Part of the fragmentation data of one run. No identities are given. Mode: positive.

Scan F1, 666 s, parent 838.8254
# ProductMz | Relative intensity
226.951 | 100
566.889 | 28
702.860 | 21
158.965 | 20
430.914 | 16
362.926 | 16
772.485 | 14
265.961 | 14
634.872 | 14
771.490 | 12
568.891 | 12
359.885 | 11
227.951 | 11
703.871 | 11
498.914 | 11
396.237 | 10
288.178 | 9
613.900 | 9
802.344 | 9
271.202 | 9
548.368 | 9
277.216 | 9
430.971 | 9
773.497 | 9
402.953 | 8
504.842 | 8
570.858 | 8
672.916 | 8
455.311 | 8
533.849 | 8
516.902 | 8
759.000 | 8
206.161 | 8
543.392 | 8
596.392 | 8
540.330 | 7

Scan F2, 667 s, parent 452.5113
# ProductMz | Relative intensity
188.097 | 100
449.380 | 92
314.979 | 87
434.083 | 85
155.065 | 82
450.482 | 77
410.458 | 75
450.260 | 73
450.381 | 73
234.989 | 72
387.232 | 72
184.890 | 70
283.257 | 68
424.414 | 68
315.159 | 67
109.101 | 65
411.201 | 65
419.255 | 65
450.529 | 63
175.015 | 62
282.315 | 43

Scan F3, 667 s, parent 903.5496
# ProductMz | Relative intensity
226.950 | 100
903.561 | 53
634.880 | 49
368.353 | 40
770.834 | 23
158.967 | 21
498.900 | 17
362.923 | 15
566.868 | 15
134.020 | 15
465.369 | 14
265.963 | 14
466.370 | 13
818.053 | 13
252.885 | 13
438.519 | 12
526.334 | 12
282.316 | 12
376.058 | 12
90.976 | 11
655.263 | 11
266.200 | 11
289.200 | 11
326.880 | 11
494.560 | 11
702.860 | 11
901.574 | 11
361.239 | 10
593.375 | 10
419.956 | 10
657.445 | 10
370.344 | 10
631.516 | 10
751.982 | 10
422.992 | 10
709.446 | 10

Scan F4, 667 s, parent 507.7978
# ProductMz | Relative intensity
437.234 | 100
504.509 | 91
507.804 | 84
441.296 | 76
469.328 | 66
465.366 | 61
437.132 | 60
505.335 | 44
505.530 | 42
422.219 | 35
439.144 | 33
371.149 | 32
424.033 | 32
442.301 | 32
259.229 | 31
470.335 | 30
259.085 | 30
368.955 | 29
129.989 | 28
217.190 | 28
466.390 | 28
270.993 | 27
337.070 | 27
443.321 | 27
504.332 | 27
237.075 | 27
265.963 | 27
413.278 | 27
123.116 | 26
442.387 | 26
459.217 | 26
134.020 | 25
203.052 | 25
428.359 | 25
253.066 | 25
286.300 | 25

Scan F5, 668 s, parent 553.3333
# ProductMz | Relative intensity
497.279 | 100
498.281 | 29
551.352 | 10
441.218 | 8
499.288 | 5
498.333 | 3

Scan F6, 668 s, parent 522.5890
# ProductMz | Relative intensity
480.512 | 100
481.514 | 41
455.309 | 33
520.579 | 20
270.310 | 19
184.887 | 17
320.862 | 17
271.320 | 11
388.844 | 11
441.295 | 10
182.898 | 10
443.422 | 9
318.297 | 9
318.941 | 9
270.265 | 9
216.920 | 8
485.788 | 8
334.171 | 8
426.249 | 8
341.123 | 8
485.274 | 8
185.890 | 8
520.256 | 8
407.789 | 7
456.315 | 7
315.159 | 7
519.530 | 7
282.313 | 7
334.917 | 7
457.245 | 7
465.367 | 7
481.375 | 7
242.078 | 7
491.784 | 7
520.523 | 7
377.217 | 7

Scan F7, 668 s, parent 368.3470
# ProductMz | Relative intensity
282.316 | 100
326.341 | 73
283.318 | 24
327.344 | 20
308.330 | 15
252.880 | 7
309.335 | 6
328.347 | 5
301.176 | 5
324.324 | 5
312.326 | 5
165.096 | 5
165.020 | 4
284.326 | 4
217.169 | 4
142.857 | 4
223.000 | 4
284.732 | 4
298.308 | 4
326.398 | 4
327.219 | 4
196.108 | 4
227.946 | 4
284.293 | 4
135.006 | 4
231.079 | 3
184.817 | 3
333.273 | 3
306.155 | 3
199.042 | 3
181.901 | 3
219.050 | 3
322.022 | 3
309.133 | 3
280.297 | 3
284.944 | 3

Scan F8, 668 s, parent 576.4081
# ProductMz | Relative intensity
520.354 | 100
363.170 | 75
475.296 | 67
307.106 | 62
364.177 | 42
521.358 | 37
251.046 | 33
308.107 | 19
419.233 | 18
574.395 | 17
476.300 | 16
420.235 | 13
304.976 | 13
252.053 | 12
477.310 | 10
371.162 | 10
507.304 | 9
226.949 | 9
443.929 | 9
444.877 | 8
478.313 | 8
522.358 | 8
400.304 | 7
509.935 | 7
573.832 | 7
261.226 | 7
302.187 | 7
249.039 | 7
403.085 | 7
522.396 | 7
573.355 | 7
574.544 | 7
427.906 | 7
130.968 | 6
361.826 | 6
574.342 | 6

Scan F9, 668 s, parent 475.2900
# ProductMz | Relative intensity
251.045 | 100
363.170 | 52
307.111 | 50
419.238 | 44
420.240 | 35
473.343 | 34
475.288 | 27
252.048 | 22
473.206 | 16
411.229 | 13
253.091 | 12
421.245 | 12
419.373 | 11
200.953 | 10
348.140 | 10
410.253 | 10
238.259 | 10
119.084 | 9
459.271 | 9
133.088 | 9
429.348 | 9
173.080 | 8
473.404 | 8
473.473 | 8
159.086 | 8
238.917 | 8
433.331 | 8
303.094 | 8
364.173 | 8
149.023 | 8
265.957 | 8
419.186 | 8
307.312 | 7
308.891 | 7
408.204 | 7
455.391 | 7

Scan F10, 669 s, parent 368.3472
# ProductMz | Relative intensity
368.351 | 100
282.316 | 73
326.341 | 53
283.319 | 20
327.343 | 13
308.333 | 10
309.335 | 3
252.876 | 2
284.321 | 2
301.177 | 2
101.061 | 2
201.035 | 2

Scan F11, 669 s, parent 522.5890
# ProductMz | Relative intensity
522.597 | 100
480.512 | 18
184.888 | 4
270.315 | 4
455.309 | 3
503.309 | 3
481.526 | 3
520.581 | 3
270.284 | 2
252.880 | 2
458.953 | 2
487.328 | 2
496.514 | 2
197.974 | 2
269.301 | 2
226.950 | 2
268.304 | 2
330.842 | 2
184.074 | 1
453.169 | 1
228.241 | 1
485.796 | 1
249.001 | 1
271.316 | 1
311.306 | 1
133.093 | 1
238.253 | 1
311.351 | 1
456.837 | 1
519.306 | 1
197.123 | 1
393.848 | 1
518.564 | 1
185.933 | 1
256.262 | 1
393.323 | 1

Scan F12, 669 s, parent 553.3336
# ProductMz | Relative intensity
497.279 | 100
551.357 | 37
498.282 | 32
441.216 | 16
499.286 | 7
550.626 | 7
550.799 | 5
553.335 | 4
442.224 | 4
443.216 | 4
520.574 | 4
226.952 | 3
363.934 | 3
521.283 | 3
135.958 | 3
361.232 | 3
337.132 | 3
184.893 | 3
385.145 | 3
497.226 | 3
156.081 | 3
265.958 | 3
500.278 | 3
216.926 | 3
504.314 | 3
425.239 | 3
352.906 | 3
422.460 | 3
284.293 | 3
506.570 | 3
250.117 | 3
362.936 | 3
493.570 | 3
497.117 | 3
288.148 | 3
416.862 | 3

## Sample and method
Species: Cyanobacteria
Instrument: maXis
Preparation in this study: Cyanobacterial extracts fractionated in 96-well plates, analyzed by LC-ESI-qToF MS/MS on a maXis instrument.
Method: LC-ESI-qToF MS/MS, maXis
Data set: Cyanobacteria
MassIVE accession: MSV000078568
